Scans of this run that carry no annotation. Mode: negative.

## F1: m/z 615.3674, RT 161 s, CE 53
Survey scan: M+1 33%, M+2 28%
++++, 70-100% at m/z 91.9751 579.3909.
+++, 30-70% at m/z 403.3556.
++, 10-30% at m/z 530.3080 86.0332 428.8384 485.3937 105.0503.

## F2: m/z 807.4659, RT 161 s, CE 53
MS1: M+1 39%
++++, 70-100% at m/z 579.3868.
+++, 30-70% at m/z 91.9770 403.3596 776.1235 736.2388 716.4819 479.8229 60.9186 85.0309.

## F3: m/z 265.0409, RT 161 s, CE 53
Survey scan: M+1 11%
++++, 70-100% at m/z 134.4261 186.2951 96.2604 82.2710 70.7655 122.9004 120.7769 54.7496.

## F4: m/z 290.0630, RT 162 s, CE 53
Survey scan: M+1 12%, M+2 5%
++++, 70-100% at m/z 91.9748 99.0907 171.0751 216.2517 86.9871.
+++, 30-70% at m/z 52.0713.

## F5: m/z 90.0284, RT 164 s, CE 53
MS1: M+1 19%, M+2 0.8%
++++, 70-100% at m/z 90.0284.
+, 0-10% at m/z 72.0174 52.6105 77.9093 58.8504.

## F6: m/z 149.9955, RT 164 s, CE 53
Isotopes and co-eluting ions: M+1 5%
++++, 70-100% at m/z 91.9735 149.9957.
+++, 30-70% at m/z 92.5281 99.6862 142.5707 91.1532 73.8420 69.5115.

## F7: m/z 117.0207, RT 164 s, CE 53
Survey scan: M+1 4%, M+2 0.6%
++++, 70-100% at m/z 74.0332.
+++, 30-70% at m/z 71.0484 89.4973 60.2000 52.1235 52.1633 63.8295 56.7740.

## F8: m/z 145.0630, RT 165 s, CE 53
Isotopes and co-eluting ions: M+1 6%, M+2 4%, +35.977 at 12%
++++, 70-100% at m/z 102.0571.
+++, 30-70% at m/z 95.9814 81.9555 70.0146.
++, 10-30% at m/z 51.0149.

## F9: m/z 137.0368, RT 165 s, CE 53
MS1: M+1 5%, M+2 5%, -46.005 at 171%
++++, 70-100% at m/z 94.0308.
+++, 30-70% at m/z 137.0369 93.0354.
+, 0-10% at m/z 119.0260.

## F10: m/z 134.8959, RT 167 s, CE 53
++++, 70-100% at m/z 134.8956.
+++, 30-70% at m/z 99.9268 91.9749.
++, 10-30% at m/z 89.0246 97.1059.

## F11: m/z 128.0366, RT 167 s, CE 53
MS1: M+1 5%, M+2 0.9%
++++, 70-100% at m/z 128.0367.
+, 0-10% at m/z 82.0305 91.9760 84.0461 78.0008.

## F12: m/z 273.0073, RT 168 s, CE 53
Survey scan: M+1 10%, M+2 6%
++++, 70-100% at m/z 134.0387 193.0513 178.0282.
+++, 30-70% at m/z 133.0309 273.0079.
++, 10-30% at m/z 149.0619 91.9742 96.9612 137.0255.
+, 0-10% at m/z 79.9577 139.0415 267.1700 163.0288 185.1086.

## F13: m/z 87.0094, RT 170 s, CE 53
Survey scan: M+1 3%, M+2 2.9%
++++, 70-100% at m/z 87.0094.
++, 10-30% at m/z 75.2904 76.5618 60.2541 57.4424 78.6590 80.5229 81.8943.

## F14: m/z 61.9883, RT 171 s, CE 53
++++, 70-100% at m/z 61.9882.

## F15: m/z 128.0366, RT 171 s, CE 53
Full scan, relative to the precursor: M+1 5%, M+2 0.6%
++++, 70-100% at m/z 84.9436 94.9935 70.6803 94.4570 85.5884.
+++, 30-70% at m/z 52.6590 77.7539 55.2083 59.9879 50.7254.

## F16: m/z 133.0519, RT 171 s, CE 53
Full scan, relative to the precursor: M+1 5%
++++, 70-100% at m/z 133.0520.
+++, 30-70% at m/z 72.9933.
++, 10-30% at m/z 71.0139 87.0459 75.0089 57.0343 79.0332.

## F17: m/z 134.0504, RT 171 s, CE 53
++++, 70-100% at m/z 134.0504.
+, 0-10% at m/z 88.5427 111.3940 60.7584 88.5357 77.2677.

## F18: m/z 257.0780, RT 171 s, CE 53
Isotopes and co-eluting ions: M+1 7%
++++, 70-100% at m/z 91.9748 243.1209.
+++, 30-70% at m/z 183.9316 147.1163 189.8033 136.0106.

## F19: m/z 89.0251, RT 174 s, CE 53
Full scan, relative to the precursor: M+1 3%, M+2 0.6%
++++, 70-100% at m/z 89.0251.
+, 0-10% at m/z 71.0139 87.0093.

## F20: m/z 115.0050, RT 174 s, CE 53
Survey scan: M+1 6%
++++, 70-100% at m/z 96.3715 76.7803 82.5570 52.4840 55.1697.
+++, 30-70% at m/z 50.9316.

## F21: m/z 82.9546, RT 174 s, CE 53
++++, 70-100% at m/z 82.9547.
++, 10-30% at m/z 66.9593.
+, 0-10% at m/z 50.9638.

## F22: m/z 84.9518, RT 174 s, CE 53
++++, 70-100% at m/z 84.9517.
++, 10-30% at m/z 68.9563.
+, 0-10% at m/z 56.2832 75.4010.

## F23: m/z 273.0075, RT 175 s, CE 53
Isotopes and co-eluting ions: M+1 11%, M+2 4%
++++, 70-100% at m/z 134.0389.
+++, 30-70% at m/z 178.0278 133.0311 193.0500.
++, 10-30% at m/z 91.9758 149.0618 180.0329 98.9569 137.0259 136.0434 226.0634.
+, 0-10% at m/z 166.2170 119.8595 161.1708.

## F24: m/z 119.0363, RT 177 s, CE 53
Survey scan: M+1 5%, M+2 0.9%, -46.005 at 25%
++++, 70-100% at m/z 119.0364 72.9933.
+++, 30-70% at m/z 75.0090.
+, 0-10% at m/z 73.0296 57.0343.

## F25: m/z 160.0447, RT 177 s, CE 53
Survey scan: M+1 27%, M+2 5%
++++, 70-100% at m/z 160.0416.
+, 0-10% at m/z 92.0516 58.0296 118.0310 116.0520 138.9339.

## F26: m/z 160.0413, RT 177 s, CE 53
++++, 70-100% at m/z 160.0416.
++, 10-30% at m/z 58.0297.
+, 0-10% at m/z 116.0518 118.0528.

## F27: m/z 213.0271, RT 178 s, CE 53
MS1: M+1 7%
++++, 70-100% at m/z 181.0013 61.9883.
+++, 30-70% at m/z 162.8566 161.1980 54.0827.

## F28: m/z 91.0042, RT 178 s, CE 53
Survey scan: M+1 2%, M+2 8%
++++, 70-100% at m/z 55.4593.

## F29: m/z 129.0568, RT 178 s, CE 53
++++, 70-100% at m/z 84.9438 109.8879.
+++, 30-70% at m/z 83.0334.

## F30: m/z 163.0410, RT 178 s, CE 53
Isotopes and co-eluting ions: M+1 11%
++++, 70-100% at m/z 119.0515.
++, 10-30% at m/z 93.0354.
+, 0-10% at m/z 110.0570 58.9906.

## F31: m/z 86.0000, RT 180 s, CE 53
++++, 70-100% at m/z 86.0000.
++, 10-30% at m/z 65.1209 75.2294 63.4928.

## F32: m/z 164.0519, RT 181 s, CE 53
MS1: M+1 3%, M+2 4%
++++, 70-100% at m/z 113.0967 81.4856 66.1190 65.3734 90.5307 57.7638 63.0578 63.2059 51.7115.

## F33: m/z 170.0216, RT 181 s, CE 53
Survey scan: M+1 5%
++++, 70-100% at m/z 170.0218.
++, 10-30% at m/z 91.9742 157.0995 153.0917 133.0061.

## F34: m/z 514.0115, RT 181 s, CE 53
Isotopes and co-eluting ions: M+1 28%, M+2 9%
++++, 70-100% at m/z 193.0512 160.0431 275.0685.
+++, 30-70% at m/z 134.0379 467.2556 62.8836 59.0258 57.0346.

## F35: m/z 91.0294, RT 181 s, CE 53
++++, 70-100% at m/z 91.0294.
++, 10-30% at m/z 80.2463 77.4769 51.3391 59.0159 68.2342 61.6160.

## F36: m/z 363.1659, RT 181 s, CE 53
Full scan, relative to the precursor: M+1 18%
++++, 70-100% at m/z 187.1351.
+++, 30-70% at m/z 267.8018 71.0139 91.9742 84.0652 290.1533 53.9138.

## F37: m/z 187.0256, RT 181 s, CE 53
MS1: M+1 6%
++++, 70-100% at m/z 115.0219.
+++, 30-70% at m/z 125.0258.
++, 10-30% at m/z 118.8837 164.1909 71.0518.

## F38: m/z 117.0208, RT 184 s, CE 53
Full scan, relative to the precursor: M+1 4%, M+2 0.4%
++++, 70-100% at m/z 73.0297.
+++, 30-70% at m/z 99.9272.
++, 10-30% at m/z 55.0186.
+, 0-10% at m/z 117.0211.

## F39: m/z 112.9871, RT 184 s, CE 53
++++, 70-100% at m/z 68.9958.
++, 10-30% at m/z 105.0710 71.1034 105.1430 78.9622.

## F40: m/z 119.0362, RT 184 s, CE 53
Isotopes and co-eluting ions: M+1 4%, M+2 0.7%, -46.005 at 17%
++++, 70-100% at m/z 73.9966 72.9933.
+++, 30-70% at m/z 75.0091 91.9727.

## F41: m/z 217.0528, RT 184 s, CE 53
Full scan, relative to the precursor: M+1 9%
++++, 70-100% at m/z 115.0222.
++, 10-30% at m/z 217.0526 82.0508 73.3355 129.2864 82.3928 66.4904 59.2357 69.1477 59.8568.

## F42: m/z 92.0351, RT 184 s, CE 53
++++, 70-100% at m/z 92.0353.
++, 10-30% at m/z 90.0943 53.1827.

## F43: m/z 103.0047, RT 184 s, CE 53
++++, 70-100% at m/z 59.0136 57.0344.
+++, 30-70% at m/z 73.0296.

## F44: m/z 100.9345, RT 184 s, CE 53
++++, 70-100% at m/z 91.9752 100.9344 78.7733 50.1075 71.5694.
+++, 30-70% at m/z 52.5018.

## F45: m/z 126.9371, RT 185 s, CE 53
++++, 70-100% at m/z 82.9464.
+++, 30-70% at m/z 124.8155 59.1766.

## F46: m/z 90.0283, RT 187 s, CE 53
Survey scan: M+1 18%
++++, 70-100% at m/z 90.0285.
+, 0-10% at m/z 68.4059 83.4478 74.2797.

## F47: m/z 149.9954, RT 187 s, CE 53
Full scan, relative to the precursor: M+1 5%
++++, 70-100% at m/z 106.0060 115.5124 141.3981 128.0636 107.3882 76.5300 83.0144.
+++, 30-70% at m/z 82.2441 50.1927 66.2386 60.2835 62.2172.

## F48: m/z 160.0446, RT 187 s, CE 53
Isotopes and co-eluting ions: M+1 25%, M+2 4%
++++, 70-100% at m/z 91.9748 87.0096.
+++, 30-70% at m/z 103.0085 130.0773 58.8989.

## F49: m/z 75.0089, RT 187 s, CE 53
++++, 70-100% at m/z 75.0091.
++, 10-30% at m/z 72.5019.

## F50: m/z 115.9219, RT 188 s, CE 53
++++, 70-100% at m/z 83.2664 99.9268 97.3146 66.5999 51.9143.

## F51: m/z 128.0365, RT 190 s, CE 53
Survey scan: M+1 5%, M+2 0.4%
++++, 70-100% at m/z 128.0368.
+, 0-10% at m/z 82.0302 91.9737 121.1529.

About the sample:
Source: Rattus norvegicus
Mass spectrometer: Thermo Q Exactive Orbitrap
This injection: dose: 15 mg/kg/day; treatment: fluoxetine; health: control (group housed); time: 3 weeks treatment; material: serum; chromatography: HILIC; SeQuant ZIC-HILIC (150 x 2.1mm,5um)
Data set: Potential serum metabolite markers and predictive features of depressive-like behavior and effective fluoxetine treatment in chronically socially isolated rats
